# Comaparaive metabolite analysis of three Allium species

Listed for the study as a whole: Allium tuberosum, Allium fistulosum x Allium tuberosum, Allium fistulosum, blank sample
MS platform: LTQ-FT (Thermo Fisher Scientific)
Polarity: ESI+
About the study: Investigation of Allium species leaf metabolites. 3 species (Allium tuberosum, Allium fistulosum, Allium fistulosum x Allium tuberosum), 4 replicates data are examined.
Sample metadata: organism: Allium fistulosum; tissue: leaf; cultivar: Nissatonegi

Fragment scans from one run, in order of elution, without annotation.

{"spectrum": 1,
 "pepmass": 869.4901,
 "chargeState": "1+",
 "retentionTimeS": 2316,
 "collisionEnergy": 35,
 "mzs": [253.248,271.262,293.025,379.306,414.763,415.430,561.418,576.604,577.697,722.513,723.313,725.254,823.781,850.581],
 "intensities": [100,98,43,31,29,44,27,31,35,36,31,38,44,44]}

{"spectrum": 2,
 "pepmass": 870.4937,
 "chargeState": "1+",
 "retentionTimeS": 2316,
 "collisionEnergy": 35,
 "mzs": [253.182,271.288,272.206,292.986,309.077,415.122,416.421,418.152,723.363,724.435,726.448,791.731,800.931,852.029],
 "intensities": [45,100,27,27,21,60,29,21,27,43,23,23,29,72]}

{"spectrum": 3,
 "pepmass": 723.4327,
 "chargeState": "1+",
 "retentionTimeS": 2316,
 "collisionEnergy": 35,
 "mzs": [253.222,255.165,271.331,379.295,397.388,399.313,415.289,417.338,433.236,576.230,577.372,579.363,704.448,705.253],
 "intensities": [100,13,61,8,18,14,26,9,13,7,24,81,9,5]}

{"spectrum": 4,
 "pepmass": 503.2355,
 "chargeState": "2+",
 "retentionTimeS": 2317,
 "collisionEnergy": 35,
 "mzs": [265.071,279.112,281.150,341.396,405.030,412.900,415.212,457.195,461.256,484.389,485.132,487.031,488.049,493.418],
 "intensities": [5,7,17,9,7,14,9,16,5,5,30,100,38,6]}

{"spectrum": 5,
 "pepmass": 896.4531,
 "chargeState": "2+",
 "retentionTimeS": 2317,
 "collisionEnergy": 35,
 "mzs": [535.839,571.455,694.439,740.947,777.304,813.507,814.145,851.636,857.730,862.163,869.412,983.419,1084.721,1256.556],
 "intensities": [8,14,9,15,10,29,100,16,8,10,8,8,11,14]}

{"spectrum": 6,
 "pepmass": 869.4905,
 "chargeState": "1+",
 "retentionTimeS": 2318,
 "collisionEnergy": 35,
 "mzs": [271.241,275.270,415.241,483.214,529.098,577.474,723.254,725.428,790.695,815.577,833.255,837.951,850.402,851.499],
 "intensities": [48,34,54,24,26,38,34,55,51,41,26,57,100,24]}

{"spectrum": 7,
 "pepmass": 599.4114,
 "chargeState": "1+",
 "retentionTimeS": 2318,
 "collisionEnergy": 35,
 "mzs": [207.235,209.115,221.200,237.166,281.160,299.344,365.260,391.323,441.368,489.347,493.377,507.343,563.375,581.473],
 "intensities": [4,4,12,4,5,3,4,4,5,6,4,100,4,31]}

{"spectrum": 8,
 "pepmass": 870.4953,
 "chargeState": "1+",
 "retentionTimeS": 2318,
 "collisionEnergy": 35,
 "mzs": [253.304,254.099,271.181,272.330,310.124,385.824,415.109,580.639,723.761,824.030,824.814,838.596,851.720,852.884],
 "intensities": [30,31,61,25,32,24,37,24,40,24,52,100,51,45]}

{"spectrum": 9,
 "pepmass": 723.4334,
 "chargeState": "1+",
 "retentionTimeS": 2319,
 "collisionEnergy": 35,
 "mzs": [251.302,253.228,255.309,271.182,283.295,379.350,397.415,399.200,415.254,417.148,433.184,577.215,579.189,705.421],
 "intensities": [7,100,7,57,7,10,16,11,26,9,18,20,79,8]}

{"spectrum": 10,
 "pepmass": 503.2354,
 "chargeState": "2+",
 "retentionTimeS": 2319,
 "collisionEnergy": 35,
 "mzs": [281.069,369.001,412.972,415.298,443.951,457.065,471.139,471.931,484.734,485.471,486.938,488.038,488.709,489.321],
 "intensities": [31,17,14,15,11,8,16,6,20,20,100,28,11,7]}

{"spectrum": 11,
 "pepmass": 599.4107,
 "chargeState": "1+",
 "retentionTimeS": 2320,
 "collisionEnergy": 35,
 "mzs": [209.241,221.192,237.188,281.281,299.341,364.262,377.362,391.481,441.374,489.327,493.410,507.294,563.442,581.371],
 "intensities": [4,13,4,6,6,4,5,3,7,5,5,100,6,27]}

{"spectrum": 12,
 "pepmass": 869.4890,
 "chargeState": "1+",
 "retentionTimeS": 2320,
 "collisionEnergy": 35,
 "mzs": [252.991,271.271,293.009,399.247,415.387,578.971,590.851,683.150,790.488,824.119,837.292,850.813,851.517,853.620],
 "intensities": [30,93,26,28,47,40,27,32,65,28,42,47,35,100]}

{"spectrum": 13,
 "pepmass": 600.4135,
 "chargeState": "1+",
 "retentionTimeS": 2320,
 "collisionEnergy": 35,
 "mzs": [209.147,221.133,233.203,281.224,364.083,377.157,391.113,441.319,493.267,507.326,508.297,563.408,581.378,582.384],
 "intensities": [5,15,5,7,6,7,5,7,6,100,40,8,39,19]}

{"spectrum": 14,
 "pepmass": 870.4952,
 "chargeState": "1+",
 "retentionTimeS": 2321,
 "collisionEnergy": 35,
 "mzs": [379.371,436.219,503.420,578.489,618.682,702.905,815.915,822.492,823.587,824.596,825.462,838.423,843.242,852.154],
 "intensities": [36,44,38,25,100,31,32,42,73,56,32,52,41,75]}

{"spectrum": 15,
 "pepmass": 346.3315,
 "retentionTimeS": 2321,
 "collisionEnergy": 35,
 "mzs": [280.256,293.364,298.366,310.317,328.393],
 "intensities": [1,3,2,47,100]}

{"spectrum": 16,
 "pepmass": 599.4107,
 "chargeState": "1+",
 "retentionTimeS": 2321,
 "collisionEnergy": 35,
 "mzs": [207.221,221.136,233.243,281.255,299.283,364.235,377.285,391.278,415.336,441.405,489.524,507.325,563.397,581.427],
 "intensities": [3,13,6,7,5,4,4,3,3,8,4,100,5,34]}

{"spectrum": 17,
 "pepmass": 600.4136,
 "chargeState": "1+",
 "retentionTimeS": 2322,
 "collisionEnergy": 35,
 "mzs": [209.178,221.184,233.211,281.207,299.255,364.350,377.246,391.362,441.250,507.320,508.355,563.388,581.409,582.385],
 "intensities": [5,17,4,5,4,5,8,5,8,100,27,9,46,16]}

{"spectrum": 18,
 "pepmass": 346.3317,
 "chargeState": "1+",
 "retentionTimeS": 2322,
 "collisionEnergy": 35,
 "mzs": [280.417,292.394,293.404,298.465,310.429,328.334],
 "intensities": [1,1,3,1,42,100]}

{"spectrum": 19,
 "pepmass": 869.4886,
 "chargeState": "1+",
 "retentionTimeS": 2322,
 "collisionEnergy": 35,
 "mzs": [253.301,271.150,616.937,628.713,633.171,715.416,717.513,721.441,785.714,823.525,825.226,831.300,846.637,851.309],
 "intensities": [100,59,31,38,46,33,41,37,45,31,57,34,46,81]}

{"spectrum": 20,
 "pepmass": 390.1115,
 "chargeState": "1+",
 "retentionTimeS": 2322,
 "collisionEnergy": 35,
 "mzs": [164.050,266.013,300.686,307.895,343.079,344.221,357.917,361.871,365.405,372.289,374.993,376.079,381.421,382.353],
 "intensities": [32,13,13,100,16,19,15,16,27,57,15,29,31,44]}

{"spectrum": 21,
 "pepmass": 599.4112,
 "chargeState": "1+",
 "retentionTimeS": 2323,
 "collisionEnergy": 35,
 "mzs": [207.214,221.260,233.278,281.305,299.309,359.230,377.302,391.264,415.290,441.431,489.497,507.374,563.328,581.469],
 "intensities": [5,14,4,6,5,3,5,4,3,6,5,100,5,22]}

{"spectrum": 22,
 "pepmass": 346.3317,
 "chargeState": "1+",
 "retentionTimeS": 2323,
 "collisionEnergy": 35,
 "mzs": [292.651,293.464,298.403,310.309,328.298],
 "intensities": [1,2,2,44,100]}

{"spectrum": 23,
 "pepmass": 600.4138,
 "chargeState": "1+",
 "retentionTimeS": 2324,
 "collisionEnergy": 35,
 "mzs": [207.205,209.221,221.104,237.277,281.145,377.295,441.236,489.594,493.347,507.295,508.377,563.482,581.357,582.425],
 "intensities": [5,5,18,5,7,8,7,5,5,100,42,8,53,26]}

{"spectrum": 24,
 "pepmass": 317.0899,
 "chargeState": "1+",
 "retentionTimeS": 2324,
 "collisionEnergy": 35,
 "mzs": [131.062,173.090,175.083,227.088,253.123,260.915,262.088,273.066,279.028,280.261,288.944,295.317,298.282,299.247],
 "intensities": [59,16,16,61,21,60,30,24,22,22,12,11,100,40]}

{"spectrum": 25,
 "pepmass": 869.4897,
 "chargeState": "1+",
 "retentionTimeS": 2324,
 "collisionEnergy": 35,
 "mzs": [271.302,540.973,642.350,720.363,724.838,732.792,738.340,741.521,790.534,816.267,826.651,837.530,851.174,854.554],
 "intensities": [37,82,38,32,100,36,52,47,65,62,42,38,83,37]}

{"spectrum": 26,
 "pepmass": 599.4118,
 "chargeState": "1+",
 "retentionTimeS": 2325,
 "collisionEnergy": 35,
 "mzs": [209.121,221.093,273.166,281.272,364.283,377.310,391.336,415.272,441.329,489.351,493.352,507.301,563.423,581.422],
 "intensities": [4,11,3,6,4,4,4,3,4,4,4,100,4,28]}

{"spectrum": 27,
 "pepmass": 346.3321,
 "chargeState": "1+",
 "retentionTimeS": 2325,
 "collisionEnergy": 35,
 "mzs": [280.554,292.409,293.320,298.399,310.349,328.308],
 "intensities": [1,2,3,1,46,100]}

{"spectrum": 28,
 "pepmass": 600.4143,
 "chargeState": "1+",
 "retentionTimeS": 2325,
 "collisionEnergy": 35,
 "mzs": [207.239,209.086,221.101,281.178,364.253,377.246,391.318,441.290,493.309,507.338,508.328,563.445,581.405,582.405],
 "intensities": [6,6,16,7,5,5,7,8,5,100,37,11,51,16]}

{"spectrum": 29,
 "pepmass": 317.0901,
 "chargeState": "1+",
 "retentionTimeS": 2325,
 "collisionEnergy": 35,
 "mzs": [131.075,225.052,226.947,259.091,261.003,271.247,272.772,274.040,279.048,280.352,294.199,298.265,299.356,301.261],
 "intensities": [83,25,67,24,86,41,73,31,34,59,25,100,32,43]}

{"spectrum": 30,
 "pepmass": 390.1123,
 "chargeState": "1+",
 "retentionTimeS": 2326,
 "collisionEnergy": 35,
 "mzs": [165.136,266.267,288.317,298.302,307.923,327.260,343.177,346.070,358.727,363.123,371.331,372.194,374.979,375.937],
 "intensities": [54,25,15,17,100,19,15,14,21,16,61,58,42,30]}

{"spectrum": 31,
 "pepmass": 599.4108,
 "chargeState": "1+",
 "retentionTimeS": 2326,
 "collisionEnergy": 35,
 "mzs": [209.120,221.248,233.237,259.174,281.221,299.318,364.341,391.320,441.303,489.342,493.344,507.378,563.383,581.385],
 "intensities": [5,11,4,4,5,5,4,5,6,4,4,100,4,28]}

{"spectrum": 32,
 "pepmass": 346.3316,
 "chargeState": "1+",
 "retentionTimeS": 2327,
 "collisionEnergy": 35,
 "mzs": [293.358,298.371,310.370,328.279],
 "intensities": [2,1,45,100]}

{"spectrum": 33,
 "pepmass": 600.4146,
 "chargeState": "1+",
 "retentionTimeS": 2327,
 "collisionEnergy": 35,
 "mzs": [207.226,209.163,221.086,237.281,281.237,377.239,415.223,441.356,489.406,507.306,508.388,563.401,581.372,582.400],
 "intensities": [5,6,16,5,6,7,5,7,7,100,29,9,48,18]}

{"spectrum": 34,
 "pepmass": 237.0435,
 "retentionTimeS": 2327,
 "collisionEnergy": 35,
 "mzs": [86.116,151.126,166.097,167.211,221.139],
 "intensities": [100,4,48,5,2]}

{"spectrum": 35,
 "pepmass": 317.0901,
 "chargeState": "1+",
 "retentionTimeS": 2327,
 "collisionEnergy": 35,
 "mzs": [131.031,199.072,226.976,260.987,262.149,271.314,273.090,274.179,278.857,280.214,289.117,298.238,299.099,308.970],
 "intensities": [100,21,79,92,42,24,34,33,25,25,38,57,23,38]}

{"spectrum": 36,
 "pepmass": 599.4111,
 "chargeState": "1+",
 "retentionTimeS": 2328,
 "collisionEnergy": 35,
 "mzs": [207.244,209.254,221.167,225.132,233.126,281.199,299.280,364.137,377.256,441.437,489.399,507.287,563.422,581.439],
 "intensities": [3,4,18,3,5,8,5,5,5,4,5,100,8,27]}

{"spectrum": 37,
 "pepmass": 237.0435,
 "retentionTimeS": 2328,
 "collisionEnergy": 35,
 "mzs": [87.117,151.127,166.072,167.119],
 "intensities": [100,8,93,9]}

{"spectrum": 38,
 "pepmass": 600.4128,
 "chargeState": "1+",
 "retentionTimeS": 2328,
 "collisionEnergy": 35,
 "mzs": [209.157,221.129,281.204,299.295,364.235,377.343,441.395,489.370,493.300,507.306,508.286,563.426,581.387,582.472],
 "intensities": [5,19,8,5,5,5,7,5,5,100,29,7,50,22]}

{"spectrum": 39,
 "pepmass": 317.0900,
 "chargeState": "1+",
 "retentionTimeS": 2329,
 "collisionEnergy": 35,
 "mzs": [131.072,173.223,195.138,227.045,261.137,261.940,270.999,272.874,276.078,279.306,280.209,298.348,299.356,309.068],
 "intensities": [66,13,17,45,32,25,20,23,12,12,26,100,17,19]}

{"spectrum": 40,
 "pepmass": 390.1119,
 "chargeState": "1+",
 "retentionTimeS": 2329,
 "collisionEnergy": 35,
 "mzs": [164.072,165.050,264.790,266.188,284.286,298.297,307.880,309.303,322.067,348.300,351.382,371.386,376.044,381.419],
 "intensities": [15,25,14,28,15,40,100,17,39,14,14,55,25,21]}

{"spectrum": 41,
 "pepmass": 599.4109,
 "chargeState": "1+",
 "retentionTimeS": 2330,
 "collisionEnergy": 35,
 "mzs": [209.120,221.137,237.084,281.277,299.220,364.261,377.291,391.476,441.313,489.401,493.361,507.287,563.434,581.409],
 "intensities": [4,18,5,10,3,5,5,3,6,6,4,100,8,32]}

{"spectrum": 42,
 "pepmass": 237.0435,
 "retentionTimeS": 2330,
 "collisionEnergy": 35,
 "mzs": [86.115,87.080,88.119,151.179,166.098,167.109,221.280],
 "intensities": [100,57,2,4,52,6,1]}

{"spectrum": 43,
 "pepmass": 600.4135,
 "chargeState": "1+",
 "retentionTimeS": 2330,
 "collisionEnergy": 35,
 "mzs": [207.191,209.222,221.100,233.196,281.179,359.252,377.268,441.220,489.405,507.351,508.327,563.404,581.347,582.344],
 "intensities": [6,8,19,6,11,5,9,6,5,100,32,9,48,19]}

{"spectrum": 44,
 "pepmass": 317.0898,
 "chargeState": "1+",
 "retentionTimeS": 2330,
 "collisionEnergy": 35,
 "mzs": [113.137,131.061,169.186,226.986,253.090,260.951,270.957,272.801,274.325,298.212,299.282,301.327,308.099,309.071],
 "intensities": [25,56,21,100,36,72,45,36,22,65,32,34,32,23]}

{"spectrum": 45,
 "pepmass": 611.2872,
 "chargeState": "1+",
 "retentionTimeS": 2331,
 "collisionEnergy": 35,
 "mzs": [195.093,366.217,369.228,397.242,398.270,399.326,436.211,437.148,448.172,449.214,450.229,578.279,579.346,593.288],
 "intensities": [12,13,8,41,98,16,9,13,43,100,21,26,6,6]}

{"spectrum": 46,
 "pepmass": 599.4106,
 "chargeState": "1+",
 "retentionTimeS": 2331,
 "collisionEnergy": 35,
 "mzs": [209.098,221.217,233.208,273.091,281.287,373.165,377.291,415.301,441.388,489.318,493.423,507.278,563.415,581.458],
 "intensities": [4,11,6,4,9,5,5,5,7,5,4,100,7,28]}

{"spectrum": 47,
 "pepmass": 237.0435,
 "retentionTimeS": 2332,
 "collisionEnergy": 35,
 "mzs": [151.167,152.195,166.058,167.060,221.023,222.088],
 "intensities": [10,1,100,12,4,1]}

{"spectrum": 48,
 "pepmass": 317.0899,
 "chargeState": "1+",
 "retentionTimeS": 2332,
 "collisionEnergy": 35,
 "mzs": [129.031,131.050,226.935,234.184,259.189,261.029,261.843,271.300,272.962,274.335,289.302,299.147,302.142,308.722],
 "intensities": [18,70,50,15,17,100,23,30,27,27,22,51,26,17]}

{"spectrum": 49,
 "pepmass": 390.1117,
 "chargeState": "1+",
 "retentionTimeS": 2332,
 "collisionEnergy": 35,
 "mzs": [164.170,165.193,264.202,308.030,315.938,331.226,343.930,347.067,348.970,362.252,369.454,372.019,373.194,375.194],
 "intensities": [17,40,15,100,19,17,22,15,18,54,17,92,16,23]}

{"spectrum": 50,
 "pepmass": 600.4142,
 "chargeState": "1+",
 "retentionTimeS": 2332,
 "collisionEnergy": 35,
 "mzs": [207.173,209.249,221.282,233.196,281.201,299.276,377.347,391.323,441.327,507.354,508.380,563.394,581.369,582.411],
 "intensities": [5,6,16,6,9,7,8,7,8,100,32,7,58,27]}

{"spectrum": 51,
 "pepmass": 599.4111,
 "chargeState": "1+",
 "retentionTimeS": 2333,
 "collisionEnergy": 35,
 "mzs": [207.090,221.222,247.245,281.285,364.286,377.227,391.432,415.269,441.270,489.441,493.337,507.312,563.372,581.327],
 "intensities": [4,16,4,6,4,5,5,5,6,7,4,100,6,32]}

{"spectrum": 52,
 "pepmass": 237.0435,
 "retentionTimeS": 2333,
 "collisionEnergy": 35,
 "mzs": [151.120,166.112,167.213,219.136,221.161],
 "intensities": [8,100,8,1,4]}

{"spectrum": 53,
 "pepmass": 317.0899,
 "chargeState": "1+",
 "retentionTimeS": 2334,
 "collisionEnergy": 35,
 "mzs": [131.122,226.960,253.198,261.084,262.091,271.022,273.168,274.270,279.996,293.950,299.220,307.939,309.217,315.311],
 "intensities": [52,30,16,73,64,36,43,25,18,23,32,100,34,16]}

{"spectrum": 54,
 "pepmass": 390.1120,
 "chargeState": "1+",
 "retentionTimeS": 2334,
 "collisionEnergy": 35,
 "mzs": [164.195,206.194,307.968,322.189,333.850,348.914,354.077,356.357,361.921,363.069,371.357,372.353,374.879,386.966],
 "intensities": [29,12,100,11,22,47,15,16,16,16,15,68,16,13]}

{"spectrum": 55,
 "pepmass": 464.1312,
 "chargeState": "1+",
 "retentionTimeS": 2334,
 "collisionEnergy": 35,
 "mzs": [195.005,288.248,318.737,366.829,380.323,387.291,418.273,429.902,432.053,433.348,442.760,445.993,448.279,454.777],
 "intensities": [39,100,46,42,40,49,55,42,40,40,42,85,65,73]}

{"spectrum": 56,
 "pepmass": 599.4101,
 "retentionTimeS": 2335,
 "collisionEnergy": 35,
 "mzs": [209.111,221.229,233.190,281.205,364.264,377.329,391.291,415.303,441.360,489.415,493.357,507.400,563.316,581.425],
 "intensities": [4,15,4,7,6,5,4,5,6,5,5,100,9,28]}

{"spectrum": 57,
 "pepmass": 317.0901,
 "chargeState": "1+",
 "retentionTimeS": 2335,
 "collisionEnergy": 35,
 "mzs": [131.042,186.986,203.261,209.154,222.920,261.068,271.242,272.921,274.085,280.203,281.228,294.969,298.327,299.310],
 "intensities": [19,26,13,13,17,62,24,62,21,28,21,14,100,55]}

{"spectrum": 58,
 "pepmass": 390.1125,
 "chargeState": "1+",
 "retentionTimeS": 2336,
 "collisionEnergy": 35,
 "mzs": [158.127,165.076,263.170,270.179,298.359,308.032,316.208,332.985,335.150,343.178,344.035,349.285,372.401,374.890],
 "intensities": [14,26,16,15,14,100,18,14,23,22,19,21,49,24]}

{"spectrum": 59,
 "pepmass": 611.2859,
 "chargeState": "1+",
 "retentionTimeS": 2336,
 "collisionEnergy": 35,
 "mzs": [195.055,196.184,365.221,366.291,369.170,397.192,398.243,399.236,437.232,448.175,449.212,450.193,578.279,579.313],
 "intensities": [13,7,7,11,9,48,99,21,13,45,100,23,32,10]}

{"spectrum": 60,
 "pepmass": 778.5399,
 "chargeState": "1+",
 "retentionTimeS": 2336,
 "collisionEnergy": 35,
 "mzs": [281.124,282.168,500.389,535.431,625.933,630.825,662.994,694.796,698.100,703.002,746.800,748.831,760.305,764.091],
 "intensities": [57,39,67,44,60,45,96,46,66,63,39,39,100,40]}

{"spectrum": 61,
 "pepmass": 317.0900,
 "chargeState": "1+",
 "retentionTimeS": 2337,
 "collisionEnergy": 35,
 "mzs": [209.236,261.038,261.981,263.066,269.190,270.833,272.964,274.118,288.151,298.253,299.228,301.170,308.049,308.985],
 "intensities": [20,63,25,19,21,30,64,42,43,100,38,48,55,34]}

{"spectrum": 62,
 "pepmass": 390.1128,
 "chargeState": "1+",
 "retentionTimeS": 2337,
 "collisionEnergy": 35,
 "mzs": [164.101,165.098,307.909,322.144,330.763,344.140,348.843,359.076,371.417,372.407,374.885,376.051,381.969,382.657],
 "intensities": [14,22,100,28,18,34,21,27,48,34,26,21,15,23]}

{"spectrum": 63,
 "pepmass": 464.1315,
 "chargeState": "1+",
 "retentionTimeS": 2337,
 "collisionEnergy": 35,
 "mzs": [194.209,195.060,208.130,348.985,376.005,382.447,391.282,405.829,407.992,417.841,423.098,429.327,445.400,446.185],
 "intensities": [28,75,33,43,26,54,39,43,37,28,39,24,100,84]}

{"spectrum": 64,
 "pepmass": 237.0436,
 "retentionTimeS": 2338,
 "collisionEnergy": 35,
 "mzs": [86.091,87.114,151.109,166.125,167.210,221.198],
 "intensities": [100,66,4,47,7,1]}

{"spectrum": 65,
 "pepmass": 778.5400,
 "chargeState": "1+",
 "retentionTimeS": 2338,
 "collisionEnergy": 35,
 "mzs": [281.075,319.346,500.387,511.016,518.135,557.019,575.238,578.931,611.070,631.371,632.005,734.320,760.505,761.618],
 "intensities": [11,7,19,9,14,13,10,8,9,22,10,9,100,14]}

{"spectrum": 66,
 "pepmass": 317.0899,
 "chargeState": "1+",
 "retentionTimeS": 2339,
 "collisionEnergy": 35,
 "mzs": [131.137,175.144,188.186,254.203,260.285,261.140,271.147,272.157,273.023,274.073,279.130,280.219,287.912,299.353],
 "intensities": [17,26,14,25,23,100,18,17,25,27,22,35,28,21]}

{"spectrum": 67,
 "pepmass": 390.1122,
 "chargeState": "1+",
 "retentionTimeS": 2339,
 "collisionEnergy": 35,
 "mzs": [164.178,165.136,267.290,308.085,321.982,334.989,343.390,345.963,352.088,361.092,371.172,372.364,375.159,376.091],
 "intensities": [29,23,10,100,24,11,18,21,14,11,48,63,30,15]}

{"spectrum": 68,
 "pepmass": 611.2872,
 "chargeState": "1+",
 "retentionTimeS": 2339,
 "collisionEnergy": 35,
 "mzs": [195.059,366.235,368.274,369.230,397.254,398.273,399.318,436.224,437.200,448.283,449.233,450.220,578.273,579.386],
 "intensities": [13,11,7,9,40,96,14,9,12,46,100,19,28,10]}

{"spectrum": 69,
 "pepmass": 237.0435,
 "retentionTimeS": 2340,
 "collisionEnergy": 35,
 "mzs": [151.022,166.107,167.151,221.152],
 "intensities": [9,100,12,2]}

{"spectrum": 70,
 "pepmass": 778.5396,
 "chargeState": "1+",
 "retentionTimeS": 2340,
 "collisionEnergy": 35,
 "mzs": [403.090,413.122,416.491,500.445,518.429,631.009,632.073,675.785,700.419,718.220,732.284,760.686,762.819,763.945],
 "intensities": [44,27,33,100,60,37,55,36,36,38,26,47,54,93]}

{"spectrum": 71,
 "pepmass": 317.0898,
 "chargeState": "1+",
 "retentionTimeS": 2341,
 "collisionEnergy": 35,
 "mzs": [180.983,227.102,260.984,261.960,272.105,273.062,274.049,275.169,280.223,281.087,289.198,298.319,302.126,309.030],
 "intensities": [2,2,10,7,3,4,3,3,6,3,3,100,2,4]}

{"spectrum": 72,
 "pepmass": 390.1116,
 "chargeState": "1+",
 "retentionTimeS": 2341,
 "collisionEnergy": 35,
 "mzs": [164.206,308.000,322.096,330.188,331.209,347.141,358.284,362.356,371.369,372.355,374.003,374.972,376.074,381.279],
 "intensities": [28,100,11,10,13,9,10,9,23,28,9,10,30,17]}

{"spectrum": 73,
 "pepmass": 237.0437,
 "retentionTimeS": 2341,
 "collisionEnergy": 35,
 "mzs": [151.162,166.084,167.145,218.920,221.153],
 "intensities": [8,100,17,1,3]}

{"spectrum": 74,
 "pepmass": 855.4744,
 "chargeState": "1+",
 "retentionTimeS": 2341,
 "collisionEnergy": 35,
 "mzs": [397.837,478.061,516.149,632.410,633.207,660.945,709.034,772.824,778.860,792.202,811.163,823.033,825.448,837.439],
 "intensities": [11,11,11,9,18,9,10,12,12,11,18,12,16,100]}

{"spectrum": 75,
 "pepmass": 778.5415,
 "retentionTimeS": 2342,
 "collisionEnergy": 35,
 "mzs": [326.886,436.522,500.274,518.350,556.419,616.263,632.936,637.666,663.280,664.025,746.356,750.722,760.521,762.301],
 "intensities": [9,13,100,69,10,12,12,14,17,9,18,11,31,14]}

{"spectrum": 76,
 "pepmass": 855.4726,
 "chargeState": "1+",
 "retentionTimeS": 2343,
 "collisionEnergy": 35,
 "mzs": [511.206,516.087,525.447,559.318,577.281,633.129,650.278,709.136,823.888,825.522,826.973,837.412,838.609,840.731],
 "intensities": [13,23,16,27,21,39,14,15,26,14,34,100,20,17]}

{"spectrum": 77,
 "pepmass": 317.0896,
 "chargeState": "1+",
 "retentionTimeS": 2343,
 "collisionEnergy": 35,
 "mzs": [166.951,223.242,260.906,262.048,270.970,273.767,278.972,280.323,289.102,294.339,298.282,299.094,308.727,309.780],
 "intensities": [1,2,15,4,1,3,2,11,2,1,100,2,2,3]}

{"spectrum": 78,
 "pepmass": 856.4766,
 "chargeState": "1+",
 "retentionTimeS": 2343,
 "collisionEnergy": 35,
 "mzs": [322.285,409.219,579.486,618.604,650.546,696.674,774.568,803.488,810.423,814.109,814.855,828.927,837.193,838.065],
 "intensities": [17,47,31,18,18,17,99,38,29,74,17,19,43,100]}

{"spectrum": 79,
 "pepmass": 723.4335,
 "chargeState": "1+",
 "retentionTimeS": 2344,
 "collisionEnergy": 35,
 "mzs": [251.239,253.188,255.251,271.207,283.256,379.312,397.205,399.379,415.238,417.216,433.157,577.333,579.230,705.504],
 "intensities": [6,100,9,68,5,8,16,7,28,7,17,23,69,6]}

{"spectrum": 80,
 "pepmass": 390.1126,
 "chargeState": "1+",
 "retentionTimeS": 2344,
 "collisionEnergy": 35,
 "mzs": [164.185,165.029,307.924,321.862,330.227,334.128,340.852,346.011,347.247,349.029,362.913,371.239,372.225,374.964],
 "intensities": [13,12,100,16,11,12,14,14,16,16,12,36,30,12]}

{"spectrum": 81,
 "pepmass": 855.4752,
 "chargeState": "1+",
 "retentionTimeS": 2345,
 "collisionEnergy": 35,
 "mzs": [270.915,415.488,489.382,559.250,561.112,570.190,633.178,725.261,777.664,822.830,826.703,831.576,837.450,839.801],
 "intensities": [31,43,41,40,31,47,100,32,30,42,100,35,90,46]}

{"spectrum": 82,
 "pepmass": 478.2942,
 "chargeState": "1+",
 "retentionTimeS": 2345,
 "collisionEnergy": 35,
 "mzs": [337.244,460.106],
 "intensities": [100,3]}

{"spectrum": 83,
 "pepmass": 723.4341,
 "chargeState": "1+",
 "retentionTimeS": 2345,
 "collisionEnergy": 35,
 "mzs": [251.274,253.166,255.244,271.222,283.293,379.245,397.306,399.286,415.266,417.252,433.061,577.436,579.344,705.497],
 "intensities": [5,100,9,60,6,10,26,13,30,8,16,19,71,6]}

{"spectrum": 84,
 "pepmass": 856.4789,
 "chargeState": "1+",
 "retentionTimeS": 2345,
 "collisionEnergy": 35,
 "mzs": [271.324,409.325,508.421,640.017,650.366,687.895,774.489,775.151,803.623,814.171,814.937,827.648,838.065,838.735],
 "intensities": [34,92,36,30,35,35,100,30,41,79,35,33,46,30]}

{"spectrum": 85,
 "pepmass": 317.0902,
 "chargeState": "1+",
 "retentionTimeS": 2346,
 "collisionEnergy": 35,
 "mzs": [173.076,187.107,240.944,260.947,261.973,271.162,272.919,275.122,278.977,280.254,289.089,298.270,299.226,315.379],
 "intensities": [9,4,3,18,3,3,14,3,6,7,5,100,14,2]}

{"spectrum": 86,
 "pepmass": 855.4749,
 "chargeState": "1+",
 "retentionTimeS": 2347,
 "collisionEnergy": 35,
 "mzs": [253.080,271.323,415.317,583.606,633.024,639.829,711.232,733.977,781.606,807.183,811.890,815.606,837.280,841.380],
 "intensities": [15,12,16,9,9,9,14,9,20,13,13,11,100,19]}

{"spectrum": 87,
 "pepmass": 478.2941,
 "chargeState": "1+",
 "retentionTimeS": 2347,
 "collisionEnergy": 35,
 "mzs": [337.254,460.203],
 "intensities": [100,4]}

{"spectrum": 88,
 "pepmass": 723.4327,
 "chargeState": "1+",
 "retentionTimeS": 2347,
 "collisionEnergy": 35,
 "mzs": [251.101,253.274,255.135,269.132,271.153,379.296,397.255,399.284,415.303,417.272,433.230,577.256,579.193,705.286],
 "intensities": [5,100,10,8,70,14,21,10,29,9,18,26,78,6]}

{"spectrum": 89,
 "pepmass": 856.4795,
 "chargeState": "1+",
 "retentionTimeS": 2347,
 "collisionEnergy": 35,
 "mzs": [253.211,409.313,471.260,508.216,579.443,650.520,746.388,773.869,774.662,778.342,782.035,814.601,837.176,838.129],
 "intensities": [26,28,16,17,23,19,17,14,43,23,31,100,35,98]}

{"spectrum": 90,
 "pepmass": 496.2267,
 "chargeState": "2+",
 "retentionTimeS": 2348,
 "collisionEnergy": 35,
 "mzs": [332.195,333.338,349.028,350.117,430.558,436.381,441.538,454.228,464.896,478.150,479.084,480.091,480.945,486.503],
 "intensities": [20,19,20,100,41,20,22,24,28,68,40,25,94,24]}

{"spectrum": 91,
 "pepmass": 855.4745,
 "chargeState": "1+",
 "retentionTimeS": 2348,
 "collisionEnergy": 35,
 "mzs": [253.211,415.387,470.214,515.911,522.308,633.210,675.019,711.280,723.185,774.269,796.902,813.550,837.398,845.835],
 "intensities": [45,65,16,15,13,18,14,35,32,21,12,12,100,13]}
